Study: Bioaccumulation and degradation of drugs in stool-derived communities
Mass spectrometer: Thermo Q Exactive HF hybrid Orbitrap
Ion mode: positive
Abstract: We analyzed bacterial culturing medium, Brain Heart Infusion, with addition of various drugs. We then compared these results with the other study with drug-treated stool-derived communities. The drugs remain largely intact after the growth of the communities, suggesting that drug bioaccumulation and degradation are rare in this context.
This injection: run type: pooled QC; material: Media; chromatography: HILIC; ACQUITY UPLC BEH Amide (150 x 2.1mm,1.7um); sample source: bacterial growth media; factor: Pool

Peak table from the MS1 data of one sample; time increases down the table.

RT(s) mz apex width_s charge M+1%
86 390.2023 5.0e5 9 - -
86 453.2708 4.1e5 31 - -
86 198.0950 3.8e5 6 - -
87 335.0980 3.9e5 9 - -
87 128.0456 3.9e5 7 - -
87 125.0711 4.3e6 39 1 9
87 128.0820 3.1e6 7 - -
87 213.1002 6.7e5 8 - -
87 195.0765 5.1e6 8 1 11
87 200.0918 1.5e6 13 - -
87 312.0278 1.2e6 7 - -
87 164.1515 6.0e5 6 - -
87 222.0873 5.5e5 9 - -
87 107.0858 5.1e5 7 - -
87 315.2091 5.1e5 13 - -
87 424.2628 4.4e5 4 - -
87 299.0324 4.3e5 8 - -
88 218.1024 4.0e6 5 1 11
88 104.1073 2.9e6 2 - -
88 312.1343 2.2e6 11 - -
88 110.0351 9.3e5 7 - -
88 92.0373 4.2e5 25 - -
89 86.0968 2.1e6 2 1 7
89 107.0705 9.3e5 63 - -
89 225.1598 1.1e6 11 - -
89 307.1501 6.8e5 10 - -
89 232.1190 3.7e5 19 - -
89 572.3080 8.2e5 11 1 37
89 395.1596 7.0e5 4 - -
89 186.0761 5.9e5 13 - -
89 222.0198 3.9e5 8 - -
90 267.0774 6.5e5 10 - -
90 454.2298 3.9e5 3 - -
90 206.0458 1.1e6 8 - -
90 181.0608 1.0e6 7 - -
91 178.0975 1.4e6 9 1 12
91 244.1181 3.7e5 13 - -
91 127.0391 1.1e6 9 - -
91 142.1227 1.1e6 11 - -
91 565.5667 3.7e5 45 - -
91 186.0597 1.4e6 7 - -
91 218.0846 8.2e5 9 - -
91 198.0874 6.9e5 7 - -
91 287.1634 5.9e5 5 - -
91 183.0765 4.9e5 6 - -
92 426.1906 9.8e5 5 - -
92 154.0499 4.0e5 6 - -
93 104.1073 4.4e6 6 1 6
93 154.0863 3.0e6 9 1 10
93 118.1229 1.7e6 7 - -
93 181.0972 1.5e6 7 - -
93 558.2923 4.3e5 9 - -
93 428.1522 4.1e5 5 - -
93 61.2732 4.0e5 7 - -
93 130.0864 3.5e6 8 - -
93 191.0485 3.0e6 6 1 9
93 81.0175 2.5e6 4 - -
93 89.1158 8.6e5 10 - -
93 290.1536 7.5e5 7 - -
93 433.1753 4.2e5 6 - -
93 267.1453 3.0e6 8 1 14
93 230.0482 1.3e6 7 - -
93 332.2004 1.0e6 5 1 19
93 305.1521 5.1e5 3 - -
93 224.9957 4.3e5 8 - -
94 134.0965 5.5e5 7 - -
94 154.0975 1.9e6 6 - -
94 145.0761 1.6e6 6 1 17
94 98.0968 1.2e6 7 - -
94 101.1077 1.0e6 7 - -
94 130.1228 9.8e5 7 - -
94 366.1848 8.0e5 4 - -
94 273.1235 5.5e5 7 - -
94 158.1540 5.5e5 49 - -
94 71.0860 5.2e5 9 - -
94 174.0761 3.9e5 14 - -
95 121.0762 1.9e6 5 - -
95 144.1020 8.4e5 11 - -
95 261.1445 7.2e5 7 - -
95 204.0867 5.2e5 9 - -
95 345.2133 4.4e5 7 - -
95 79.0242 4.2e5 5 - -
95 323.1241 4.1e5 5 - -
95 347.1248 3.8e5 5 - -
95 319.1184 4.1e6 3 1 9
95 81.0175 2.7e6 13 - -
95 237.1598 1.4e6 9 1 18
95 225.1234 1.0e6 11 - -
95 228.1343 6.0e5 7 - -
95 195.1228 3.9e5 30 - -
95 380.1500 1.4e6 3 - -
95 623.3402 7.5e5 7 - -
95 361.1733 4.7e5 3 - -
95 215.9955 4.5e5 4 - -
96 94.0655 4.4e6 5 1 7
96 185.0921 5.5e5 7 - -
96 136.0660 4.2e6 5 - -
96 148.0969 3.3e6 9 1 6
96 211.1077 2.2e6 3 - -
96 136.0689 1.8e6 2 - -
96 195.1493 1.6e6 7 - -
96 136.0342 1.3e6 6 - -
96 209.1285 1.1e6 9 - -
96 257.1285 9.0e5 6 - -
96 417.0955 8.3e5 4 1 18
96 374.1743 7.2e5 6 - -
96 259.1441 7.1e5 14 - -
96 236.1646 4.1e5 7 - -
97 141.1023 2.4e6 6 - -
97 463.2414 2.1e6 4 1 25
97 140.0819 1.9e6 5 - -
97 570.3137 1.4e6 6 1 27
97 338.0797 1.2e6 7 - -
97 271.1660 8.0e5 13 - -
97 439.2553 7.0e5 8 - -
97 360.2129 6.4e5 9 - -
97 273.1597 5.1e5 7 - -
97 383.1677 4.5e5 5 - -
97 265.1177 4.4e5 8 - -
97 539.1802 6.7e5 5 - -
97 250.1286 4.1e5 8 - -
98 284.1607 8.9e5 5 - -
98 197.1285 1.2e6 7 - -
98 343.0588 8.1e5 7 - -
98 507.2431 6.7e5 5 - -
98 60.7828 5.8e5 7 - -
98 384.0854 4.8e5 9 - -
98 60.7838 4.1e5 7 - -
98 538.3238 4.0e5 4 - -
98 119.0354 1.0e6 8 - -
98 235.9867 8.7e5 5 - -
98 155.1179 7.7e5 6 - -
98 364.2231 6.4e5 4 - -
98 376.1868 6.4e5 7 - -
98 457.2658 4.4e5 21 - -
99 428.2143 1.1e6 3 - -
99 287.0697 4.9e5 7 - -
99 293.1474 4.2e5 4 - -
99 117.0660 3.8e5 5 - -
99 354.1344 3.6e6 3 1 13
99 195.1129 2.0e6 4 1 14
99 169.0608 1.9e6 4 - -
99 227.1502 1.1e6 5 - -
99 277.0133 9.3e5 5 - -
99 340.1692 9.0e5 3 - -
99 116.1072 6.6e5 8 - -
99 328.9154 4.5e5 5 - -
99 352.1731 4.4e5 3 - -
99 166.0725 4.4e5 4 - -
99 146.0965 4.3e5 4 - -
100 222.1125 4.1e6 6 1 13
100 165.1024 1.4e6 6 1 11
100 212.1282 1.3e6 9 - -
100 217.1184 1.2e6 6 - -
100 211.1441 1.0e6 12 - -
100 164.1363 8.2e5 92 - -
100 281.0332 7.7e5 4 - -
100 158.0926 7.2e5 4 - -
100 115.0868 6.7e5 5 - -
100 103.0546 6.4e5 3 - -
100 541.1234 6.2e5 2 - -
100 135.6182 5.5e5 4 - -
100 136.5075 5.4e5 5 - -
100 140.0706 4.8e5 6 - -
100 186.0874 4.5e6 4 1 8
100 111.0556 3.5e6 12 1 6
100 97.0764 3.4e6 4 1 7
100 258.1350 1.6e6 2 - -
100 345.0017 1.3e6 4 - -
100 179.1180 9.6e5 8 - -
100 267.1704 9.0e5 5 - -
100 232.1446 9.0e5 6 - -
100 241.0618 7.8e5 3 - -
100 285.1443 7.7e5 3 - -
100 340.0227 6.4e5 4 - -
100 221.1284 6.1e5 5 - -
100 415.1978 5.8e5 3 - -
100 253.1549 5.1e5 6 - -
100 543.0661 4.2e5 2 - -
100 148.0870 3.9e5 5 - -
100 98.0716 3.7e5 6 - -
100 155.0815 2.3e6 5 1 10
100 229.1183 2.3e6 8 1 10
100 379.1725 2.2e6 2 1 17
100 113.1075 1.1e6 6 - -
100 171.1128 8.7e5 6 - -
100 216.1019 5.4e5 4 - -
100 189.1135 5.3e5 5 - -
100 99.0556 5.0e5 4 - -
100 79.0252 4.4e5 5 - -
101 192.1596 2.3e6 5 - -
101 128.0820 1.0e6 4 - -
101 175.0019 4.5e5 3 - -
101 224.0118 4.2e5 20 - -
101 211.0901 3.8e5 5 - -
101 159.0278 3.3e6 3 - -
101 245.0769 9.9e5 4 - -
101 295.0665 9.9e5 2 - -
101 257.1497 6.7e5 4 - -
101 355.1185 6.0e5 2 - -
